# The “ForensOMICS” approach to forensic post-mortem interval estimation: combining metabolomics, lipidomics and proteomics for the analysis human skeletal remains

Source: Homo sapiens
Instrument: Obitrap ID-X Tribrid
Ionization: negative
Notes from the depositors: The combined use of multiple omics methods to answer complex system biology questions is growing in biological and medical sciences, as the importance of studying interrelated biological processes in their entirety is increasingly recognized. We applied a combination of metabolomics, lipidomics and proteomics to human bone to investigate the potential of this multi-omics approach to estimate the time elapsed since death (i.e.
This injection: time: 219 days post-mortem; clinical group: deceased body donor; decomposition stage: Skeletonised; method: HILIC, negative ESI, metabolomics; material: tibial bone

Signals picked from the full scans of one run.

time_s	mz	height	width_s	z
269	464.833	2.9e4	25	-
270	633.434	3.6e4	5	-
271	705.468	8.1e4	7	1
271	540.469	3.7e4	5	-
271	1029.206	3.8e4	5	1
271	730.826	3.2e4	33	-
272	536.502	1.3e5	7	1
273	539.466	8.4e4	9	-
273	819.548	5.2e4	7	1
273	369.083	4.6e4	10	-
273	741.527	4.4e4	9	-
273	469.127	3.5e4	15	-
273	545.277	2.7e4	7	-
274	1131.724	5.6e4	7	1
274	1114.733	4.0e4	7	-
274	1104.704	8.9e4	8	1
274	751.556	6.9e4	9	1
274	452.860	4.5e4	44	-
274	1130.720	3.2e4	11	-
274	370.158	3.1e4	13	-
275	1068.728	5.4e4	7	1
275	612.464	4.1e4	4	-
275	643.420	3.1e4	7	-
275	643.477	3.0e4	10	-
276	581.512	1.1e5	7	1
276	451.414	5.9e4	10	-
276	657.402	5.2e4	57	-
276	593.403	3.6e4	9	1
276	799.566	3.6e4	5	-
276	453.393	3.4e4	5	-
276	554.367	3.1e4	6	1
276	805.524	2.8e4	6	-
277	639.493	7.3e4	6	1
277	564.461	7.0e4	6	1
277	647.474	6.1e4	6	-
277	354.029	3.1e4	7	-
277	646.505	2.9e4	6	-
277	1101.636	2.7e4	9	-
278	719.484	6.7e4	6	1
278	1066.639	6.6e4	11	-
